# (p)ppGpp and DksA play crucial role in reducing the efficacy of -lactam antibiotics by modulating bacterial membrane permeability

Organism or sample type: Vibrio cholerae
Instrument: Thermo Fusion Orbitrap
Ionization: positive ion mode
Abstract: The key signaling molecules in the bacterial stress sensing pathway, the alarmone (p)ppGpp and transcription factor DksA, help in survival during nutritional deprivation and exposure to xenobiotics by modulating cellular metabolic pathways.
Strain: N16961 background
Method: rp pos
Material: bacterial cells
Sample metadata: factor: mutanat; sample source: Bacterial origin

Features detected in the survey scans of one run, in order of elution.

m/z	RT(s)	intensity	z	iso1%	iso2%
236.6784	439	3.8e4	-	-	-
431.2502	439	2.7e4	-	-	-
413.2759	439	1.7e4	-	-	-
628.3633	439	1.3e4	-	-	-
632.3514	439	8.3e3	-	-	-
479.1434	439	7.2e3	-	-	-
472.3495	439	6.6e3	-	-	-
379.2232	440	3.8e4	-	-	-
380.1817	440	2.7e4	-	-	-
419.2446	440	2.6e4	3	69	-
587.3402	440	2.1e4	-	-	-
421.9033	440	1.5e4	-	-	-
165.0910	440	1.2e4	-	-	-
833.3937	440	1.2e4	-	-	-
586.3379	440	1.0e4	-	-	-
506.2670	440	8.6e3	-	-	-
139.0503	440	4.8e3	-	-	-
244.8861	440	4.7e3	-	-	-
215.1431	440	4.7e3	-	-	-
257.1360	440	4.4e3	-	-	-
211.2056	440	3.9e3	-	-	-
551.7906	442	4.1e4	-	-	-
606.8004	442	3.2e4	-	-	-
203.1642	442	3.9e3	-	-	-
629.9824	444	1.8e4	-	-	-
417.2346	444	1.7e4	-	-	-
630.3158	444	8.4e3	-	-	-
253.2163	444	8.1e3	-	-	-
193.0835	444	4.8e3	-	-	-
402.8997	444	4.3e3	-	-	-
125.1326	444	4.1e3	-	-	-
832.3926	446	1.7e4	-	-	-
554.5533	446	1.4e4	-	-	-
359.2289	446	1.3e4	-	-	-
393.2422	446	1.2e4	-	-	-
606.3718	446	8.6e3	-	-	-
213.0733	446	8.5e3	-	-	-
405.1245	446	6.0e3	-	-	-
159.9823	446	4.1e3	-	-	-
476.9319	448	3.2e4	-	-	-
725.8487	448	3.0e4	-	-	-
141.0910	448	1.2e4	-	-	-
533.9572	448	7.5e3	-	-	-
157.0859	448	7.3e3	-	-	-
241.1800	448	4.2e3	-	-	-
217.1071	449	3.9e4	-	-	-
459.2803	449	3.1e4	-	-	-
596.2929	449	2.3e4	-	-	-
465.2871	449	2.2e4	2	53	-
536.6193	449	1.8e4	3	101	-
653.3268	449	1.1e4	-	-	-
404.1272	449	6.6e3	-	-	-
132.0656	449	6.6e3	-	-	-
171.1015	449	6.2e3	-	-	-
136.0758	449	4.4e3	-	-	-
146.0812	449	4.2e3	-	-	-
195.1226	449	4.0e3	-	-	-
529.3165	451	3.0e4	2	55	-
565.3212	451	2.5e4	3	86	-
302.2075	451	2.3e4	-	-	-
628.9819	451	1.9e4	3	109	-
445.2659	451	1.6e4	-	-	-
334.7264	451	1.4e4	-	-	-
279.1703	451	1.1e4	-	-	-
739.0684	451	7.3e3	-	-	-
149.1325	451	5.4e3	-	-	-
373.2447	453	3.0e4	-	-	-
155.0295	453	2.3e4	-	-	-
460.7568	453	2.2e4	2	42	-
667.7228	453	1.6e4	2	71	-
565.6303	453	1.2e4	-	-	-
543.3013	453	1.2e4	-	-	-
615.9713	453	1.1e4	-	-	-
151.9746	453	5.5e3	-	-	-
608.8304	455	2.1e4	-	-	-
615.3588	455	1.7e4	-	-	-
431.2866	455	1.1e4	-	-	-
116.1071	455	5.7e3	-	-	-
624.8357	456	2.7e4	-	-	-
401.2760	456	1.8e4	-	-	-
526.5927	456	1.4e4	-	-	-
185.0808	456	8.3e3	-	-	-
250.9031	456	8.0e3	-	-	-
594.2051	456	7.9e3	2	99	-
252.1887	456	4.3e3	-	-	-
540.7881	458	1.4e4	-	-	-
216.1288	458	4.3e3	-	-	-
444.2454	460	4.1e4	3	64	-
182.1904	460	3.8e4	-	-	-
153.0911	460	1.3e4	-	-	-
143.9969	460	5.3e3	-	-	-
111.0442	460	5.2e3	-	-	-
983.3460	462	3.4e4	-	-	-
499.5786	462	2.2e4	3	86	-
414.7634	462	1.7e4	-	-	-
570.6266	462	1.1e4	-	-	-
464.1437	462	6.0e3	-	-	-
457.2655	462	5.9e3	-	-	-
82.9450	462	4.2e3	-	-	-
373.2265	463	3.8e4	-	-	-
385.4920	463	1.2e4	-	-	-
438.5980	463	1.2e4	-	-	-
244.8861	463	5.4e3	-	-	-
197.1900	463	4.9e3	-	-	-
313.2141	463	4.3e3	-	-	-
197.0784	465	3.1e4	-	-	-
427.2916	465	2.3e4	-	-	-
758.7532	465	1.9e4	3	116	-
116.0166	465	5.0e3	-	-	-
81.0172	465	4.7e3	-	-	-
308.8617	465	4.5e3	-	-	-
213.1485	465	4.0e3	-	-	-
516.3021	465	3.8e3	-	-	-
569.3143	467	3.7e4	-	-	-
564.3592	467	3.5e4	-	-	-
394.1975	467	3.0e4	-	-	-
547.3326	467	2.7e4	-	-	-
472.2766	467	2.6e4	-	-	-
346.2337	467	2.6e4	-	-	-
513.3193	467	2.1e4	3	80	-
183.0628	467	1.7e4	-	-	-
445.3022	467	1.6e4	-	-	-
203.1278	467	8.5e3	-	-	-
530.3185	469	1.5e4	-	-	-
974.4644	469	1.5e4	-	-	-
385.2412	469	1.2e4	-	-	-
205.0858	469	1.2e4	-	-	-
165.0911	469	1.1e4	-	-	-
473.2970	471	2.1e4	-	-	-
408.2130	471	2.1e4	-	-	-
141.0909	471	1.6e4	-	-	-
177.1122	471	1.5e4	-	-	-
218.0280	471	8.7e3	-	-	-
421.3222	471	5.6e3	-	-	-
151.9746	471	5.4e3	-	-	-
131.1067	472	8.6e3	-	-	-
433.2448	472	8.1e3	-	-	-
277.9221	472	7.7e3	-	-	-
613.3409	474	2.6e4	-	-	-
591.3589	474	2.4e4	-	-	-
376.2232	474	1.5e4	-	-	-
193.0835	474	1.3e4	-	-	-
122.0094	474	8.1e3	-	-	-
430.6031	474	8.1e3	3	65	-
195.0629	474	7.4e3	-	-	-
511.5475	474	7.1e3	-	-	-
257.1359	474	6.2e3	-	-	-
146.0813	474	5.1e3	-	-	-
197.0178	476	3.7e4	-	-	-
736.9110	476	1.8e4	-	-	-
606.3383	476	5.4e3	-	-	-
279.2724	476	4.2e3	-	-	-
538.3140	478	3.7e4	3	66	-
491.6097	478	2.6e4	-	-	-
659.7251	478	2.6e4	2	93	-
207.0992	478	2.1e4	-	-	-
443.2869	478	1.7e4	-	-	-
471.2813	478	1.4e4	-	-	-
141.0909	478	1.3e4	-	-	-
185.1173	478	1.1e4	-	-	-
731.7185	478	1.0e4	-	-	-
488.2709	478	6.7e3	-	-	-
355.2821	478	6.1e3	-	-	-
161.0122	478	4.4e3	-	-	-
822.7060	479	2.2e4	3	125	-
567.3195	479	2.1e4	-	-	-
655.6729	479	1.6e4	3	121	-
439.2917	479	1.4e4	-	-	-
225.1120	479	8.3e3	-	-	-
293.0996	479	7.5e3	-	-	-
372.3191	479	6.8e3	-	-	-
153.0070	479	5.3e3	-	-	-
82.9450	479	4.6e3	-	-	-
167.0687	479	4.3e3	-	-	-
238.0789	479	4.0e3	-	-	-
544.2994	481	4.1e4	3	101	-
394.1974	481	2.1e4	-	-	-
329.1572	481	1.3e4	-	-	-
459.2813	481	9.8e3	-	-	-
672.4028	481	9.8e3	-	-	-
128.0707	481	6.9e3	-	-	-
259.2268	481	5.9e3	-	-	-
165.9254	481	4.5e3	-	-	-
99.0442	481	4.1e3	-	-	-
347.2041	483	3.5e4	1	17	-
325.2221	483	1.8e4	-	-	-
141.0911	483	1.5e4	-	-	-
120.9809	483	1.4e4	-	-	-
107.0857	483	1.2e4	-	-	-
252.1887	483	5.4e3	-	-	-
163.0730	483	4.5e3	-	-	-
199.0965	483	4.5e3	-	-	-
288.2534	485	1.7e4	-	-	-
866.7204	487	1.6e4	-	-	-
245.1860	487	1.1e4	-	-	-
159.1016	487	5.4e3	-	-	-
588.4097	488	3.9e4	-	-	-
566.4278	488	3.5e4	-	-	-
149.0962	488	1.3e4	-	-	-
181.0836	488	8.2e3	-	-	-
443.3227	488	7.9e3	-	-	-
143.9969	488	5.3e3	-	-	-
441.3073	490	4.1e4	1	19	-
693.7018	490	2.8e4	-	-	-
244.2272	490	1.2e4	-	-	-
115.1118	490	4.7e3	-	-	-
241.2038	492	3.3e4	-	-	-
162.9914	492	2.8e4	-	-	-
164.1046	492	1.8e4	-	-	-
167.1066	492	1.6e4	-	-	-
148.9758	492	1.4e4	-	-	-
588.3029	492	1.3e4	-	-	-
199.1323	492	8.6e3	-	-	-
542.8080	492	8.2e3	-	-	-
468.2977	492	6.3e3	-	-	-
177.9927	492	5.8e3	-	-	-
158.9631	492	5.7e3	-	-	-
139.0503	492	5.2e3	-	-	-
212.0529	492	4.9e3	-	-	-
335.8809	492	4.2e3	-	-	-
158.0125	492	4.1e3	-	-	-
625.0148	494	2.4e4	-	-	-
273.1672	494	2.2e4	-	-	-
129.0303	494	2.0e4	-	-	-
140.9525	494	1.1e4	-	-	-
564.8202	494	1.1e4	-	-	-
89.0599	495	3.3e4	-	-	-
546.3290	495	2.4e4	-	-	-
229.0506	495	2.3e4	-	-	-
247.0854	495	1.6e4	-	-	-
180.1595	495	1.6e4	-	-	-
567.2993	495	1.2e4	-	-	-
207.0685	495	7.9e3	-	-	-
192.9444	495	7.9e3	-	-	-
137.0598	495	5.0e3	-	-	-
151.1118	497	3.0e4	-	-	-
123.1169	497	2.7e4	-	-	-
727.0745	497	1.6e4	3	132	-
586.8346	497	1.4e4	-	-	-
269.2115	497	1.1e4	-	-	-
567.3299	497	8.7e3	-	-	-
125.0962	499	3.1e4	-	-	-
455.3229	499	2.6e4	-	-	-
223.0942	499	2.6e4	-	-	-
191.1043	499	2.3e4	-	-	-
709.3619	499	2.3e4	-	-	-
169.1223	499	2.2e4	-	-	-
290.2690	499	2.2e4	-	-	-
611.3252	499	1.3e4	-	-	-
608.8477	499	1.3e4	2	64	-
183.1016	499	1.1e4	-	-	-
475.2917	499	8.5e3	-	-	-
82.9450	499	8.0e3	-	-	-
221.1163	499	5.3e3	-	-	-
630.8604	501	1.8e4	-	-	-
228.2322	501	1.0e4	-	-	-
181.0711	501	8.1e3	-	-	-
169.0859	501	7.4e3	-	-	-
253.2164	501	6.5e3	-	-	-
134.0380	501	5.5e3	-	-	-
171.1492	503	3.7e4	-	-	-
217.1435	503	3.3e4	-	-	-
730.8507	503	1.8e4	-	-	-
189.1121	503	1.8e4	-	-	-
633.3385	503	1.8e4	-	-	-
203.1278	503	1.7e4	-	-	-
686.8792	503	1.6e4	-	-	-
611.3562	503	1.6e4	-	-	-
205.0859	503	1.2e4	-	-	-
171.1015	503	1.2e4	-	-	-
163.0605	503	1.0e4	-	-	-
133.9617	503	6.9e3	-	-	-
84.0445	503	5.8e3	-	-	-
206.0668	503	4.7e3	-	-	-
159.0652	503	4.1e3	-	-	-
227.1253	504	3.5e4	-	-	-
655.3512	504	1.2e4	-	-	-
652.8737	504	1.2e4	-	-	-
173.1173	504	1.1e4	-	-	-
209.1173	504	7.8e3	-	-	-
235.1307	504	5.5e3	-	-	-
208.1777	504	5.4e3	-	-	-
151.9746	504	5.0e3	-	-	-
207.1359	504	3.9e3	-	-	-
195.0652	506	2.9e4	-	-	-
740.3867	506	2.7e4	2	73	-
655.3826	506	1.5e4	-	-	-
868.2358	506	1.2e4	-	-	-
247.2268	506	8.0e3	-	-	-
213.1483	506	5.6e3	-	-	-
151.0053	506	4.8e3	-	-	-
229.1412	508	1.6e4	-	-	-
191.9720	508	1.1e4	-	-	-
868.6371	508	1.1e4	-	-	-
166.0355	508	9.8e3	-	-	-
142.9494	508	7.5e3	-	-	-
302.1444	508	7.5e3	-	-	-
199.1327	508	6.3e3	-	-	-
868.0347	508	6.2e3	-	-	-
319.1416	508	5.1e3	-	-	-
156.9528	508	4.0e3	-	-	-
163.0754	510	3.6e4	-	-	-
130.9630	510	1.5e4	-	-	-
74.0602	510	1.3e4	-	-	-
868.4367	510	1.3e4	-	-	-
192.0085	510	6.8e3	-	-	-
209.0785	510	5.5e3	-	-	-
149.0962	510	4.7e3	-	-	-
136.9896	511	2.1e4	-	-	-
362.2539	511	1.1e4	-	-	-
467.5938	511	9.3e3	-	-	-
239.1278	511	8.6e3	-	-	-
104.0788	511	8.1e3	-	-	-
143.9591	511	6.8e3	-	-	-
307.1136	511	6.6e3	-	-	-
127.9794	511	6.1e3	-	-	-
88.9686	511	5.6e3	-	-	-
195.1016	511	5.5e3	-	-	-
249.1097	511	5.4e3	-	-	-
116.0530	511	5.4e3	-	-	-
244.8861	511	5.1e3	-	-	-
85.0649	511	4.9e3	-	-	-
198.0374	511	4.8e3	-	-	-
996.8349	513	3.5e4	-	-	-
180.0512	513	2.6e4	-	-	-
405.2460	513	2.1e4	-	-	-
104.9635	513	1.7e4	-	-	-
205.9877	513	1.7e4	-	-	-
202.0331	513	1.6e4	-	-	-
117.9894	513	7.6e3	-	-	-
275.0890	513	6.3e3	-	-	-
299.2468	513	5.2e3	-	-	-
225.1481	513	5.1e3	-	-	-
167.0227	513	5.0e3	-	-	-
317.1411	515	3.4e4	-	-	-
471.1265	515	2.0e4	-	-	-
449.1444	515	1.2e4	-	-	-
383.2639	515	1.2e4	-	-	-
431.1338	515	1.1e4	-	-	-
868.8375	515	9.0e3	-	-	-
185.0807	515	7.1e3	-	-	-
275.1254	515	5.3e3	-	-	-
201.1485	517	8.7e3	-	-	-
88.9911	517	8.7e3	-	-	-
235.0949	517	7.6e3	-	-	-
197.1900	517	5.7e3	-	-	-
223.0966	517	4.1e3	-	-	-
175.0754	518	1.2e4	-	-	-
159.9823	518	9.4e3	-	-	-
374.0977	518	6.1e3	-	-	-
259.0942	518	5.5e3	-	-	-
117.1023	518	5.0e3	-	-	-
128.1071	518	4.4e3	-	-	-
161.0295	518	4.1e3	-	-	-
79.0544	518	4.0e3	-	-	-
139.0754	520	3.0e4	-	-	-
159.9692	520	8.7e3	-	-	-
173.9848	520	7.6e3	-	-	-
294.2906	520	6.8e3	-	-	-
133.9590	520	6.5e3	-	-	-
101.0962	522	3.3e4	-	-	-
259.1027	522	3.1e4	-	-	-
236.1857	522	3.1e4	-	-	-
145.1224	522	2.7e4	-	-	-
241.0294	522	2.1e4	-	-	-
217.1198	522	1.5e4	-	-	-
219.0474	522	1.1e4	-	-	-
177.0071	522	7.4e3	-	-	-
144.9809	522	6.9e3	-	-	-
158.9631	522	6.0e3	-	-	-
207.1016	522	4.1e3	-	-	-
759.1833	524	3.9e4	1	42	-
301.1687	524	3.8e4	-	-	-
178.1227	524	3.6e4	-	-	-
141.9587	524	2.7e4	-	-	-
167.1066	524	1.7e4	-	-	-
309.2271	524	1.6e4	-	-	-
251.1643	524	1.3e4	-	-	-
331.2091	524	1.2e4	-	-	-
114.0551	524	6.0e3	-	-	-
144.9482	524	5.4e3	-	-	-
225.1097	526	4.2e4	-	-	-
266.1387	526	3.1e4	-	-	-
203.1067	526	2.1e4	-	-	-
195.0992	526	2.0e4	-	-	-
123.0805	526	1.0e4	-	-	-
109.0649	526	7.6e3	-	-	-
252.1806	527	2.1e4	-	-	-
231.1591	527	1.4e4	-	-	-
154.9557	527	1.1e4	-	-	-
122.9295	527	7.4e3	-	-	-
130.0863	527	6.9e3	-	-	-
284.2666	527	6.1e3	-	-	-
289.1048	527	5.5e3	-	-	-
345.1949	527	5.4e3	-	-	-
207.1371	527	5.3e3	-	-	-
261.1097	529	3.0e4	-	-	-
235.1540	529	3.0e4	-	-	-
239.1280	529	1.4e4	-	-	-
151.0754	529	1.0e4	-	-	-
